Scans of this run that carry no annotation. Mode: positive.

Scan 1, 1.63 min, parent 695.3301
138.0907 : 4
422.2074 : 3
448.1858 : 4
454.2347 : 5
482.2273 : 3
497.2141 : 8
498.2236 : 66
499.2245 : 3
587.2850 : 5
619.3121 : 9
631.2751 : 6
635.3069 : 6
645.2897 : 12
663.3020 : 100
663.4279 : 3
664.3052 : 7
695.3279 : 53

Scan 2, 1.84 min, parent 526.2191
168.0638 : 2
223.0599 : 2
225.0223 : 2
226.1264 : 1
267.1075 : 1
271.1015 : 1
299.0999 : 1
331.1329 : 2
362.1855 : 1
365.1512 : 2
367.1853 : 1
385.1328 : 1
397.0722 : 1
402.1205 : 1
411.0890 : 2
434.1484 : 1
436.7054 : 1
450.2068 : 2
454.1981 : 3
459.1724 : 2
464.2193 : 2
466.1519 : 1
469.1906 : 1
476.1819 : 14
477.1635 : 1
485.1079 : 1
488.2845 : 1
494.1541 : 1
494.1915 : 19
495.1946 : 2
504.1956 : 1
508.1549 : 1
508.1989 : 1
508.9001 : 1
522.8080 : 1
526.2188 : 100

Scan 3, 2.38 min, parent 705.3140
504.2135 : 15
538.2184 : 5
552.2334 : 16
553.2415 : 47
554.2495 : 100
555.2547 : 5
591.2220 : 3
641.2603 : 71
642.2618 : 3
673.2874 : 14
705.3104 : 7

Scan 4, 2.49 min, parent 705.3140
165.0541 : 3
313.1389 : 3
349.2318 : 3
361.1980 : 17
361.3449 : 2
361.6815 : 5
362.1956 : 40
412.1924 : 3
451.2489 : 3
452.2555 : 2
532.7640 : 3
536.2391 : 2
544.1747 : 3
552.2349 : 14
553.2415 : 10
554.2495 : 20
567.3545 : 2
587.3247 : 3
591.2180 : 2
595.2537 : 3
623.2537 : 3
623.7274 : 3
641.2592 : 61
642.2673 : 4
655.2694 : 2
655.6045 : 4
656.2363 : 5
672.2841 : 3
673.2411 : 5
673.2911 : 13
674.2911 : 4
682.8788 : 4
687.2980 : 3
689.3030 : 5
702.2007 : 2
705.3119 : 100

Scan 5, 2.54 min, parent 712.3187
91.0528 : 7
157.1007 : 5
199.0275 : 4
249.1096 : 5
280.1730 : 9
292.1360 : 5
295.1666 : 100
296.1703 : 41
297.1207 : 5
317.1123 : 3
322.1353 : 3
323.1617 : 51
324.1649 : 98
367.1501 : 55
367.8994 : 4
368.1542 : 37
369.1570 : 5
382.1013 : 4
477.2314 : 3
531.1982 : 4
533.2177 : 4
552.2066 : 4
620.1981 : 5

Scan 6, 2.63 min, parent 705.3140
215.1274 : 2
217.1222 : 1
267.0870 : 1
384.1967 : 2
397.6930 : 1
399.0441 : 1
419.1573 : 1
444.7023 : 1
492.1846 : 1
504.2108 : 2
509.2525 : 1
513.2681 : 1
530.6192 : 1
533.7209 : 1
552.2332 : 4
553.2428 : 4
554.2500 : 26
555.2477 : 2
583.7424 : 1
589.4352 : 1
641.1902 : 1
641.2619 : 9
641.7184 : 1
655.2685 : 2
659.2836 : 1
671.1847 : 1
672.2780 : 2
672.7762 : 1
673.2498 : 1
673.2894 : 11
673.3924 : 1
687.3004 : 1
689.2029 : 1
696.3079 : 2
701.0290 : 1
705.3119 : 100

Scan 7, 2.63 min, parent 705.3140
91.0527 : 4
301.1495 : 4
331.0579 : 3
357.1409 : 3
377.1628 : 3
418.0700 : 4
424.1976 : 3
448.1894 : 4
469.2574 : 3
504.2128 : 20
505.2119 : 7
526.2507 : 4
536.2373 : 4
538.2166 : 6
552.2325 : 10
553.2455 : 23
554.2499 : 100
555.2523 : 15
581.2390 : 3
589.1048 : 3
589.7085 : 4
641.2618 : 72
645.2489 : 4
645.2726 : 4
655.2714 : 7
673.2847 : 20
687.2932 : 5
705.3116 : 35

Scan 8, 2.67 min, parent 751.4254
73.0276 : 1
85.0278 : 1
91.0388 : 2
97.0281 : 1
193.1250 : 1
267.1606 : 2
283.1506 : 6
307.2287 : 2
491.2613 : 30
501.2284 : 10
589.3716 : 1
751.4240 : 100

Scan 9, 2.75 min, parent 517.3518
83.0102 : 14
111.0049 : 5
111.0414 : 52
157.1013 : 9
179.0833 : 44
239.1042 : 7
249.0885 : 54
250.0916 : 3
267.0995 : 17
267.1349 : 10
327.1570 : 100
328.1609 : 7
355.1521 : 13
415.1729 : 5

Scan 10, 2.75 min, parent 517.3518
83.0104 : 35
111.0048 : 11
111.0413 : 90
157.1011 : 63
179.0831 : 49
239.1041 : 4
249.0887 : 100
250.0923 : 6
267.0992 : 10
267.1348 : 4
327.1565 : 12
355.1525 : 11

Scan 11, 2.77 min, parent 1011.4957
83.0099 : 4
111.0413 : 14
179.0828 : 13
249.0886 : 17
267.0985 : 10
267.1350 : 10
327.1565 : 96
355.1513 : 20
415.1728 : 8
517.2409 : 100
518.2435 : 4

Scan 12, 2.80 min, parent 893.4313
83.0101 : 4
111.0414 : 14
157.1010 : 7
179.0837 : 5
203.0315 : 4
249.0879 : 10
262.0452 : 74
263.0522 : 12
327.1563 : 4
399.1790 : 100
399.2766 : 4

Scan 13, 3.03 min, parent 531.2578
83.0097 : 26
111.0045 : 10
125.0572 : 100
125.0984 : 4
157.1009 : 57
179.0828 : 43
249.0882 : 83
250.0916 : 4
267.0985 : 8
341.1715 : 15
369.1651 : 7

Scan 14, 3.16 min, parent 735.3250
582.2455 : 6
583.2531 : 6
584.2602 : 8
639.2450 : 44
671.2714 : 100
672.2748 : 5
703.2972 : 25
717.3052 : 4
735.3232 : 64

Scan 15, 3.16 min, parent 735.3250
490.1939 : 11
550.2214 : 4
551.2200 : 3
552.2328 : 15
582.2452 : 3
583.2530 : 14
584.2599 : 24
585.2651 : 4
611.2471 : 4
612.2573 : 14
627.2789 : 9
639.2440 : 89
671.2712 : 100
672.2732 : 7
685.2790 : 4
703.2968 : 9

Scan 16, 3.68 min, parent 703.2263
527.1227 : 1
531.7595 : 1
557.1680 : 1
585.1948 : 1
625.2247 : 1
639.2433 : 1
643.2363 : 1
644.2099 : 2
662.2372 : 1
669.2422 : 1
671.2472 : 1
671.2935 : 1
685.2889 : 1
685.4183 : 1
686.2777 : 1
687.3309 : 1
703.2248 : 100

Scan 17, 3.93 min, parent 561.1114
56.9632 : 36
73.0458 : 42
127.0502 : 6
133.0608 : 51
150.0614 : 8
159.0440 : 64
159.0947 : 5
209.0273 : 37
211.0661 : 16
212.0123 : 64
222.9438 : 48
223.0224 : 4
225.0603 : 61
225.0993 : 5
245.1316 : 32
261.7824 : 7
269.9949 : 21
283.0482 : 100
283.0952 : 7
334.0587 : 13
346.3464 : 6
357.3599 : 4
393.2115 : 36
558.1584 : 28
558.4325 : 16
561.1149 : 88

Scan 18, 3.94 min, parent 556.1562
73.0464 : 100
73.0892 : 3
207.0318 : 67
223.0616 : 7
250.9677 : 5
265.0189 : 9
266.9986 : 75
281.0507 : 49
341.0190 : 4
355.0687 : 28

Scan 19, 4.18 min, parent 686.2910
83.0486 : 5
241.1260 : 6
255.1503 : 4
256.1554 : 6
339.1100 : 3
387.1554 : 4
480.2123 : 3
507.2318 : 4
508.2439 : 11
516.2136 : 5
517.2171 : 15
520.2047 : 3
522.2547 : 8
534.2238 : 5
547.2286 : 4
548.2415 : 7
549.2451 : 6
550.2487 : 6
551.2249 : 5
552.2260 : 4
565.2537 : 4
566.2540 : 6
567.2572 : 4
568.2581 : 4
576.2289 : 8
579.2587 : 6
580.2676 : 12
580.3077 : 4
581.2715 : 100
582.2724 : 9
584.2533 : 4
594.2426 : 4
608.2557 : 10
626.2673 : 6
636.2488 : 5
654.2604 : 7

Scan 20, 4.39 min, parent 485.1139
74.0465 : 29
81.0688 : 57
87.0438 : 56
87.0864 : 5
133.0875 : 4
207.0323 : 17
208.0284 : 5
209.0330 : 67
209.0655 : 10
210.0318 : 26
210.1770 : 12
211.1652 : 28
230.9798 : 89
233.0987 : 10
251.9959 : 19
267.0184 : 57
267.0642 : 6
267.0925 : 4
268.0649 : 12
283.0449 : 100
283.0795 : 32
475.5692 : 31

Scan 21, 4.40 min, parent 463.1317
73.0467 : 13
149.0448 : 16
207.0324 : 27
223.0635 : 73
266.9988 : 14
281.0511 : 100
282.0515 : 4
297.0824 : 4
341.0177 : 6
355.0701 : 23

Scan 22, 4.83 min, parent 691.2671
513.1899 : 31
541.1832 : 5
541.2068 : 4
555.1988 : 10
573.2106 : 37
587.2207 : 11
599.2247 : 6
600.2314 : 44
601.2407 : 24
610.2158 : 4
611.2244 : 7
627.2208 : 10
628.2294 : 10
629.2319 : 7
641.2341 : 6
642.2409 : 3
659.2466 : 38
660.2534 : 100
661.2615 : 10

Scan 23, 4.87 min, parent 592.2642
433.2353 : 3
444.2296 : 1
445.2320 : 2
446.2425 : 3
447.2181 : 2
447.2503 : 2
459.2144 : 2
459.2455 : 2
460.2272 : 6
460.2558 : 4
461.2309 : 3
470.2383 : 2
473.2312 : 3
474.2378 : 11
475.2437 : 4
476.2545 : 3
486.2358 : 4
487.2473 : 5
488.2537 : 26
489.2562 : 3
490.2335 : 5
491.2415 : 2
504.2483 : 4
505.2586 : 1
516.2462 : 2
520.2820 : 1
531.2390 : 3
532.2430 : 36
533.2529 : 44
560.2382 : 2
564.2678 : 1
577.2405 : 1
592.2646 : 100

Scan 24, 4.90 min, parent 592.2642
431.1852 : 3
445.2340 : 4
446.2147 : 4
447.2152 : 8
447.2420 : 3
459.2158 : 4
460.2248 : 17
461.2346 : 13
462.2444 : 3
473.2316 : 5
474.2396 : 6
475.2425 : 4
476.2558 : 4
487.2468 : 7
488.2523 : 24
489.2586 : 4
490.2318 : 5
492.2477 : 4
504.2470 : 4
505.2248 : 15
519.2376 : 5
531.2383 : 5
532.2430 : 35
533.2546 : 100
561.2433 : 3
564.2378 : 3
592.2632 : 87

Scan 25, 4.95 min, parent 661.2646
85.0635 : 7
101.0598 : 8
410.1857 : 7
470.2404 : 11
479.2404 : 8
481.2536 : 6
484.1482 : 9
497.2277 : 12
498.2372 : 18
501.2255 : 100
502.2280 : 11
503.2429 : 7
511.2058 : 8
513.2224 : 6
515.2426 : 68
516.2440 : 7
525.2253 : 27
526.2319 : 8
529.2554 : 7
535.2118 : 14
535.2737 : 6
539.2379 : 8
551.2652 : 26
553.1786 : 7
553.2183 : 25
557.2532 : 17
559.2304 : 8
569.2160 : 6
570.2225 : 23
573.2457 : 82
574.2516 : 23
575.2586 : 6
586.2482 : 6
601.2402 : 10
611.2217 : 7
629.2346 : 8

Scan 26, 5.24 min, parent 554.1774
73.0463 : 11
207.0311 : 4
223.0634 : 37
266.9983 : 10
281.0507 : 25
297.0823 : 6
341.0171 : 4
355.0701 : 100
355.1624 : 3
356.0703 : 6
371.1009 : 39

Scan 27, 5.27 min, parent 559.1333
45.0147 : 6
57.0694 : 10
73.0463 : 30
74.0492 : 16
75.0420 : 15
76.0459 : 4
84.0502 : 2
97.0075 : 4
148.0656 : 2
207.0314 : 6
208.0325 : 6
209.0326 : 12
210.0311 : 7
223.0798 : 3
224.0605 : 2
225.0585 : 4
226.0587 : 6
228.0674 : 3
254.9701 : 2
266.9987 : 4
268.0116 : 2
268.9998 : 8
270.0001 : 10
270.9962 : 17
282.0486 : 2
283.0457 : 4
284.0493 : 18
286.0534 : 3
293.3009 : 2
335.2520 : 2
358.0651 : 3
359.0608 : 2
419.2691 : 3
485.1122 : 3
556.5515 : 1
559.1314 : 100

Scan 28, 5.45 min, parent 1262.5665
623.2853 : 38
624.2881 : 38
639.2806 : 97
640.2839 : 100
640.4177 : 4
1262.5579 : 22

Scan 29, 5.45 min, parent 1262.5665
553.2786 : 6
621.2708 : 3
622.2753 : 6
623.2848 : 53
624.2885 : 44
639.2811 : 100
640.2841 : 93
640.4144 : 4

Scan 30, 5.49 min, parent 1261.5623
545.2554 : 6
552.2743 : 3
579.2626 : 4
605.2702 : 4
623.2869 : 54
624.2940 : 8
639.2833 : 100
639.4163 : 4
640.2827 : 11
645.2681 : 5
656.2815 : 3

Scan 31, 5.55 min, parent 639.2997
407.2253 : 9
420.2284 : 14
421.2395 : 24
422.2437 : 17
423.2163 : 7
449.1946 : 8
451.2141 : 14
463.2113 : 8
465.2273 : 30
466.2363 : 9
479.2438 : 49
480.2506 : 7
487.2101 : 7
492.2528 : 9
493.2586 : 20
503.2425 : 32
507.2749 : 39
508.2855 : 14
519.2403 : 11
523.2347 : 10
535.2708 : 49
537.2500 : 23
547.2598 : 12
551.2677 : 39
552.2727 : 72
561.2502 : 22
562.2612 : 8
565.2808 : 20
566.2891 : 100
567.2917 : 9
579.2579 : 44
579.2965 : 68
580.2999 : 19
593.2761 : 13
595.2948 : 9
621.2689 : 13

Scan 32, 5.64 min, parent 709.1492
135.0761 : 1
317.2461 : 4
540.3505 : 7
540.4368 : 1
579.5197 : 4
582.0727 : 1
583.3345 : 2
597.4890 : 8
597.7700 : 1
612.5953 : 1
613.0573 : 1
614.5645 : 1
648.4689 : 1
691.2351 : 1
691.5262 : 1
704.8936 : 1
705.1871 : 1
705.2972 : 1
709.1450 : 100

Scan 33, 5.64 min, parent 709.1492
134.9807 : 8
135.0239 : 1
169.0246 : 9
305.2440 : 7
316.8101 : 1
376.0984 : 5
525.4305 : 3
544.1557 : 9
548.3924 : 4
548.4114 : 2
552.8875 : 3
575.4924 : 3
584.1016 : 5
596.4708 : 5
596.5265 : 3
597.4845 : 36
597.5577 : 2
597.6179 : 2
603.2863 : 3
611.4694 : 5
691.1432 : 8
705.0497 : 4
705.2698 : 2
709.1451 : 100

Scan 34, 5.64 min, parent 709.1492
96.0518 : 15
134.9826 : 28
135.0119 : 4
135.0440 : 2
135.0537 : 1
215.1776 : 11
219.1719 : 14
277.2112 : 6
281.0500 : 4
344.1242 : 5
357.0627 : 10
358.0617 : 25
363.1893 : 2
385.1664 : 9
456.1470 : 6
496.4631 : 5
550.2441 : 5
552.0424 : 2
553.1959 : 5
562.1489 : 3
593.3594 : 8
593.3879 : 2
597.5047 : 5
690.5158 : 3
709.1450 : 100

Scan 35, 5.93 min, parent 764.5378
99.0459 : 2
121.1004 : 2
123.1161 : 2
127.0390 : 2
147.1166 : 2
159.1012 : 2
171.0800 : 2
173.1317 : 2
205.1936 : 3
213.1283 : 2
215.1786 : 7
217.1941 : 2
225.1652 : 2
233.1896 : 22
273.2233 : 2
307.2283 : 9
308.2326 : 2
325.2377 : 57
326.2366 : 2
331.2279 : 2
333.2410 : 4
359.2187 : 2
369.2434 : 7
387.2526 : 8
405.2619 : 19
415.2462 : 2
423.2745 : 32
424.2776 : 3
469.2791 : 2
567.4370 : 4
585.4512 : 29
729.4928 : 15
730.1247 : 2
730.4932 : 3
747.5040 : 2
764.5317 : 100

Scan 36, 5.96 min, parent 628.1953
73.0463 : 9
149.0443 : 3
223.0635 : 29
266.9987 : 10
281.0509 : 13
297.0824 : 11
341.0179 : 11
355.0702 : 100
355.1605 : 3
356.0699 : 6
371.1011 : 72
372.1023 : 4
429.0882 : 19
445.1189 : 10

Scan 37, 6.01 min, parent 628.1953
45.0140 : 13
73.0058 : 4
73.0465 : 100
120.0877 : 9
147.0653 : 46
207.0327 : 67
223.0623 : 29
266.9996 : 66
267.2236 : 3
281.0520 : 70
281.1389 : 4
282.0493 : 5
339.0364 : 6
341.0229 : 23
342.0179 : 9
355.0696 : 41
371.1004 : 7
400.9822 : 8

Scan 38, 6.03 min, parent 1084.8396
231.1742 : 3
233.1892 : 3
307.2275 : 22
333.2433 : 7
335.2590 : 22
337.2759 : 6
338.3432 : 31
567.4424 : 16
585.4533 : 100
586.4551 : 6
729.4940 : 3

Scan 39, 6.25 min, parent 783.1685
82.0541 : 1
101.0713 : 1
268.0968 : 1
283.0473 : 1
579.3763 : 1
649.4373 : 1
765.1933 : 1
778.5099 : 1
783.1678 : 100

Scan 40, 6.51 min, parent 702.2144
95.0847 : 4
147.0647 : 5
149.0491 : 8
167.0559 : 5
177.1094 : 4
207.0334 : 7
221.0827 : 4
223.0647 : 18
223.8282 : 3
266.9999 : 8
281.0227 : 5
281.0516 : 23
297.0830 : 25
341.0186 : 30
353.2175 : 5
355.0703 : 88
356.0736 : 4
371.1018 : 65
429.0890 : 100
429.5162 : 4
430.0964 : 5
445.1209 : 34
446.1196 : 12
503.1076 : 6
504.8085 : 4
581.2438 : 8

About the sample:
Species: Thapsia garganica
Preparation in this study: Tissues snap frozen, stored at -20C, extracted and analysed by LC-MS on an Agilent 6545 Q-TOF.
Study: Thapsia Chemical Defense
